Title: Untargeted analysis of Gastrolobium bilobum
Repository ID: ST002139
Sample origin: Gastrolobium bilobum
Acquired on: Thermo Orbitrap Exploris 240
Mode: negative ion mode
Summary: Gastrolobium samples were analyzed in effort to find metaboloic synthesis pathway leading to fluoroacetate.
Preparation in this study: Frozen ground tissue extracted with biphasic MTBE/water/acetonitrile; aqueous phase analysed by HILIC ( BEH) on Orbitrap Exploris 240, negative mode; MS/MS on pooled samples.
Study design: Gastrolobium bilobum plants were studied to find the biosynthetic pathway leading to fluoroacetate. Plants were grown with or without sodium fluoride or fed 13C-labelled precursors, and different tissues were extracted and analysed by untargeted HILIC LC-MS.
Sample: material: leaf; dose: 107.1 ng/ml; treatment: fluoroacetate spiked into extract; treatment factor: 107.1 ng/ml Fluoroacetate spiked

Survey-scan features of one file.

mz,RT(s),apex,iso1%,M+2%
561.0647,42,6.3e4,-,-
53.1234,42,4.4e4,-,-
194.9058,43,9.9e4,-,-
188.9419,43,7.8e4,-,-
254.0437,43,5.8e4,-,-
163.9858,43,4.4e4,-,-
385.1142,43,2.2e5,-,-
297.1531,43,6.6e4,-,-
386.8412,43,5.6e4,-,-
53.0120,43,1.9e5,-,-
591.0967,43,8.5e4,-,-
448.1099,43,1.8e5,24,-
545.0913,43,1.3e5,-,-
390.8704,43,1.0e5,-,-
212.0048,43,9.5e4,-,-
263.0021,43,8.8e4,-,-
421.0909,43,5.0e4,-,-
513.0806,43,8.1e4,-,-
623.0342,43,6.2e4,-,-
184.9849,43,4.9e4,-,-
340.1250,44,7.9e4,-,-
176.0645,44,7.3e4,-,-
323.1349,44,1.6e5,-,-
68.0142,44,6.1e4,-,-
366.8572,44,4.7e4,-,-
187.0612,44,3.3e5,13,-
204.0855,44,7.1e4,-,-
389.1353,44,6.8e4,-,-
227.0586,44,5.7e4,-,-
80.0016,44,5.1e4,-,-
337.1406,44,4.9e4,-,-
246.0596,44,4.6e4,-,-
418.0992,44,1.5e5,29,-
313.1060,44,4.9e4,-,-
181.0718,44,8.0e4,-,-
244.0045,45,7.4e4,-,-
464.1773,45,7.3e4,-,-
355.1036,45,1.4e5,-,-
177.0227,45,6.5e4,-,-
118.9242,45,5.9e4,-,-
301.1124,45,7.7e4,-,-
180.9731,45,7.0e4,-,-
346.1144,46,2.9e5,-,-
304.0652,46,4.8e4,-,-
197.9632,46,1.5e5,-,-
336.0857,46,1.1e5,-,-
452.2140,46,4.7e4,-,-
338.0830,46,4.7e4,-,-
173.0455,46,1.7e5,-,-
182.8967,46,5.1e4,-,-
363.1047,46,1.6e5,-,-
253.0677,46,8.4e4,-,-
300.1089,46,5.4e5,-,-
299.9192,46,1.1e5,-,-
340.0886,46,6.6e4,-,-
414.1019,46,6.5e4,-,-
314.0130,47,8.1e4,-,-
236.0412,47,5.7e4,-,-
286.0181,47,5.0e4,-,-
336.8590,47,4.9e4,-,-
146.9386,47,4.6e5,-,-
347.1179,47,5.3e4,-,-
191.9320,47,4.6e4,-,-
172.0252,47,8.0e4,-,-
227.0542,47,5.1e4,-,-
131.0350,47,2.6e5,-,-
241.8990,47,8.1e4,-,-
348.0338,47,5.5e4,-,-
404.1197,47,4.7e4,-,-
358.1006,48,1.4e5,-,-
255.8222,48,1.0e5,-,-
155.8742,48,4.6e4,-,-
426.1157,48,1.2e5,-,-
449.1498,48,4.5e4,-,-
387.1299,48,4.9e4,-,-
212.0411,48,1.6e5,-,-
119.0349,48,9.5e4,-,-
102.9488,48,8.7e4,-,-
296.1365,48,5.3e4,-,-
263.0384,48,1.6e5,-,-
195.0511,48,1.2e5,-,-
113.9890,48,8.6e4,-,-
198.0399,49,1.1e5,-,-
357.0980,49,9.6e4,-,-
262.9754,49,9.5e4,-,-
257.8192,49,9.2e4,-,-
136.9098,49,5.0e4,-,-
185.0222,49,1.8e5,-,-
101.0244,49,1.6e5,-,-
68.9958,49,8.3e4,-,-
227.0548,49,6.3e4,-,-
149.0455,49,2.2e5,-,-
512.2037,49,7.1e4,-,-
214.8800,49,3.2e5,-,-
244.9854,49,7.1e4,-,-
88.0040,49,6.8e4,-,-
187.0193,49,5.9e4,-,-
363.1199,49,7.0e4,-,-
249.0436,49,2.1e5,-,-
363.0808,49,4.7e4,-,-
248.8871,49,4.4e4,-,-
258.9159,50,1.6e5,-,-
231.9779,50,4.7e4,-,-
167.8367,50,6.7e4,-,-
352.0886,50,5.1e4,-,-
243.8994,50,6.3e4,-,-
260.0888,50,6.3e4,-,-
365.0920,50,7.9e4,-,-
169.8341,50,6.5e4,-,-
233.9432,51,1.3e5,-,-
388.0885,51,4.9e4,-,-
191.9322,51,4.7e4,-,-
320.9808,51,5.3e4,-,-
249.9674,51,4.8e4,-,-
155.8742,51,4.6e4,-,-
498.0243,52,1.0e5,-,-
233.9725,52,4.7e5,-,-
172.0209,52,1.9e5,-,-
299.0405,52,7.2e4,-,-
170.0239,52,5.9e5,-,-
192.9287,52,9.1e4,-,-
180.0527,52,1.8e5,-,-
135.0444,52,1.1e5,-,-
231.9456,52,1.8e5,-,-
345.1190,52,1.0e5,-,-
197.8080,52,6.0e4,-,-
279.9779,52,4.6e4,-,-
143.0350,53,5.6e4,-,-
234.9727,53,5.2e4,-,-
249.0368,53,4.6e4,-,-
318.9396,53,6.5e4,-,-
324.0950,53,4.6e4,-,-
129.0193,53,3.6e5,-,-
273.0020,53,4.7e4,-,-
235.0583,53,6.7e4,-,-
100.0040,53,1.6e5,-,-
381.0676,53,3.2e5,14,-
274.0182,53,1.4e5,-,-
80.0016,53,5.0e4,-,-
288.9655,54,1.6e5,-,-
134.8946,54,1.3e5,-,-
136.8917,54,4.8e4,-,-
129.0193,54,4.0e5,-,-
278.9361,54,5.3e4,-,-
445.1714,54,5.3e4,-,-
333.1193,54,4.4e4,-,-
377.1088,54,5.4e4,-,-
257.0281,54,1.3e5,-,-
227.0608,54,5.1e4,-,-
79.0176,54,4.6e4,-,-
462.1617,54,8.6e4,-,-
249.9423,54,5.9e4,-,-
213.8798,54,8.3e4,-,-
227.0546,54,5.9e4,-,-
362.1095,54,5.3e4,-,-
159.0299,55,5.9e4,-,-
129.0193,55,4.1e5,-,-
216.8768,55,9.9e4,-,-
215.0142,55,9.2e4,-,-
336.9991,55,8.0e4,-,-
72.9931,55,7.7e4,-,-
191.8552,55,7.5e4,-,-
213.0171,55,3.0e5,-,-
223.0460,55,2.0e5,-,-
263.0392,55,7.6e4,-,-
212.0412,55,7.1e4,-,-
71.0139,55,6.3e4,-,-
187.0192,55,4.5e4,-,-
291.0334,55,2.2e5,-,-
185.0222,56,1.3e5,-,-
240.0361,56,5.2e5,-,-
149.0455,56,2.0e5,-,-
195.0510,56,1.7e5,-,-
68.9958,56,8.2e4,-,-
275.0707,56,4.5e4,-,-
177.0405,56,3.2e5,-,-
230.0128,56,7.3e4,-,-
365.0920,56,1.1e5,25,-
235.0208,56,6.6e4,-,-
185.8657,56,4.5e4,-,-
339.0667,56,6.9e4,-,-
87.0087,56,6.8e4,-,-
349.0777,56,6.7e4,-,-
415.0857,56,9.8e4,-,-
68.9958,56,7.6e4,-,-
194.9886,56,4.7e4,-,-
337.0687,57,2.0e5,-,-
434.2114,57,7.5e4,-,-
174.9263,57,5.6e4,-,-
194.0459,57,6.7e4,-,-
452.2142,57,1.1e5,-,-
150.0561,57,1.1e5,-,-
501.1958,57,5.5e4,-,-
433.2080,57,3.0e5,-,-
450.1980,57,2.9e5,28,-
423.1792,57,9.0e4,-,-
227.0572,57,7.3e4,-,-
281.0514,58,1.4e5,-,-
436.2270,58,6.0e4,-,-
173.0819,58,5.8e4,-,-
425.1767,58,4.7e4,-,-
253.0313,58,1.2e5,-,-
80.0016,58,5.3e4,-,-
281.0991,58,1.1e5,-,-
273.9423,58,6.6e4,-,-
449.2029,58,5.1e4,-,-
219.0215,58,4.5e4,-,-
91.0001,58,4.0e5,-,-
191.0562,58,6.6e4,-,-
340.9214,59,9.4e4,-,-
289.9242,59,5.4e4,-,-
101.9414,59,5.2e4,-,-
218.1034,59,5.9e5,-,-
280.9158,59,1.2e5,-,-
226.0123,59,7.4e4,-,-
230.9680,59,7.0e4,-,-
182.9833,59,6.0e4,-,-
307.9347,59,1.6e5,-,-
199.9604,59,1.2e5,-,-
156.9754,59,6.3e4,-,-
318.0285,59,8.0e4,-,-
257.0229,59,5.7e4,-,-
209.9893,60,9.4e4,-,-
254.0013,60,2.2e5,-,-
99.9258,60,7.2e4,-,-
57.0346,60,4.6e5,-,-
292.0310,60,2.1e5,-,-
126.9050,60,6.0e4,-,-
423.1058,60,8.2e4,-,-
399.9353,60,7.3e4,-,-
392.1199,60,3.2e5,30,-
227.0604,60,1.6e5,-,-
183.9865,60,7.4e4,-,-
411.1338,60,1.7e5,-,-
75.0087,60,1.2e5,-,-
63.5043,60,7.8e4,-,-
308.9841,60,2.1e5,-,-
430.9869,60,1.8e5,-,-
66.0098,60,1.2e5,-,-
57.9757,60,7.7e4,-,-
91.0006,61,2.3e5,-,-
226.9776,61,1.3e5,-,-
56.7494,61,6.7e4,-,-
91.0000,61,3.1e5,-,-
353.1089,61,1.6e5,-,-
253.9930,61,1.4e5,-,-
257.9868,61,1.3e5,-,-
61.9894,61,1.3e5,-,-
271.9580,61,6.8e4,-,-
405.0062,61,1.5e5,-,-
227.9926,61,1.1e5,-,-
366.0750,61,6.7e4,-,-
256.9705,61,3.3e5,-,-
120.0315,61,2.7e5,-,-
68.0016,61,1.4e5,-,-
452.9686,61,7.7e4,-,-
324.9580,61,1.6e5,-,-
311.1692,61,8.2e4,-,-
415.0131,62,2.2e5,-,-
402.9463,62,1.1e5,-,-
242.0001,62,1.1e5,-,-
56.7494,62,9.4e4,-,-
365.0723,62,4.2e5,-,-
305.0243,62,1.1e5,-,-
227.0078,62,3.0e5,-,-
230.9978,62,2.7e5,-,-
371.0654,62,8.8e4,-,-
166.9962,62,5.2e5,-,-
418.9552,62,2.5e5,-,-
156.9754,62,1.3e5,-,-
59.0134,62,1.1e5,-,-
259.0071,62,3.0e5,-,-
272.9631,62,2.4e5,-,-
112.0120,62,2.3e5,-,-
448.9610,62,1.7e5,-,-
183.9862,62,1.2e5,-,-
447.0935,62,1.1e5,-,-
115.0037,62,1.5e5,-,-
86.0328,62,1.2e5,-,-
291.9469,62,1.6e5,-,-
173.0456,62,1.5e5,-,-
226.7610,62,1.4e5,-,-
182.9702,63,3.4e5,-,-
117.0193,63,2.1e5,-,-
281.0516,63,1.3e5,-,-
80.9169,63,5.6e5,-,-
145.0142,63,5.5e5,-,-
190.0357,63,2.8e5,-,-
101.0244,63,2.7e5,-,-
236.0413,63,1.8e5,-,-
381.0308,63,1.4e5,-,-
447.9590,63,5.6e5,-,-
220.0180,63,5.6e5,-,-
435.9583,63,3.2e5,-,-
239.0296,63,2.9e5,-,-
554.9966,63,2.3e5,-,-
78.9177,63,1.9e5,-,-
428.0318,63,1.1e5,-,-
257.0232,63,1.1e5,-,-
356.0129,63,2.4e5,-,-
245.0070,63,1.9e5,-,-
369.0074,63,1.4e5,-,-
178.8152,63,5.8e5,-,-
78.9190,63,4.4e5,-,-
309.0464,63,3.0e5,-,-
503.1957,63,2.2e5,-,-
383.0039,63,1.5e5,-,-
311.1691,63,1.5e5,-,-
325.1846,63,1.3e5,-,-
331.9479,63,5.3e5,-,-
93.0079,63,4.9e5,-,-
220.7668,63,2.8e5,-,-
425.0031,63,2.2e5,-,-
308.9555,63,2.1e5,-,-
173.0190,63,2.0e5,-,-
517.2110,63,1.9e5,-,-
288.9568,63,1.8e5,-,-
63.5043,63,1.5e5,-,-
670.1349,63,1.2e5,-,-
402.9465,63,1.1e5,-,-
130.0227,63,3.4e5,-,-
83.0138,63,3.3e5,-,-
197.0067,63,1.9e5,-,-
290.9544,63,1.7e5,-,-
367.0881,63,1.4e5,-,-
272.0260,64,2.5e5,-,-
307.0172,64,2.3e5,-,-
405.0062,64,1.5e5,-,-
189.0040,64,1.3e5,-,-
489.1797,64,1.2e5,-,-
371.0653,64,1.6e5,-,-
80.9156,64,1.6e5,-,-
73.0295,64,3.3e5,-,-
669.1305,64,3.3e5,-,-
150.0561,64,1.7e5,-,-
307.9345,64,9.1e4,-,-
176.8173,64,5.1e5,-,-
401.9479,64,1.6e5,-,-
180.8128,64,3.3e5,-,-
221.0189,64,2.1e5,-,-
80.9748,64,1.4e5,-,-
399.9358,64,1.2e5,-,-
75.0087,64,1.2e5,-,-
478.1072,64,2.7e5,-,-
93.0206,64,1.7e5,-,-
350.0337,64,1.4e5,-,-
386.0728,64,5.4e5,-,-
209.9892,64,1.8e5,-,-
233.9298,64,1.2e5,-,-
250.0027,65,2.9e5,-,-
174.0169,65,2.9e5,-,-
410.0212,65,2.8e5,-,-
156.9754,65,8.9e4,-,-
175.0134,65,3.8e5,-,-
337.0777,65,2.0e5,-,-
129.9364,65,1.4e5,-,-
182.9833,65,1.4e5,-,-
397.0446,65,1.1e5,-,-
147.0299,65,3.5e5,-,-
68.0016,65,1.5e5,-,-
339.1046,65,2.2e5,-,-
93.0206,65,2.1e5,-,-
353.1090,65,1.8e5,-,-
291.0349,65,9.1e4,-,-
159.0299,65,1.3e5,-,-
368.0620,65,1.2e5,-,-
113.9914,65,1.0e5,-,-
255.0116,65,8.6e4,-,-
102.0197,65,8.6e4,-,-
223.0459,66,5.0e5,-,-
336.9990,66,3.8e5,-,-
382.0628,66,3.2e5,-,-
144.0020,66,2.4e5,-,-
357.0049,66,2.0e5,-,-
322.1144,66,1.7e5,-,-
191.0151,66,5.1e4,-,-
57.0346,66,5.1e5,-,-
351.0569,66,1.4e5,-,-
371.0654,66,7.2e4,-,-
364.0522,66,4.8e5,22,-
177.0405,66,3.1e5,-,-
163.0248,66,1.2e5,-,-
387.0766,66,6.1e4,-,-
288.0056,66,1.8e5,-,-
263.0405,67,1.3e5,-,-
227.0548,67,1.2e5,-,-
267.0356,67,8.9e4,-,-
294.0281,67,5.6e4,-,-
281.0514,67,3.9e5,-,-
304.0287,67,1.0e5,-,-
213.0164,67,7.5e4,-,-
311.0186,67,4.8e4,-,-
128.9596,67,1.2e5,-,-
296.9815,67,1.1e5,-,-
173.0455,67,9.6e4,-,-
369.0861,67,7.7e4,-,-
240.0360,67,1.3e5,-,-
230.9979,67,9.8e4,-,-
183.9870,67,5.8e4,-,-
204.0855,67,8.5e4,-,-
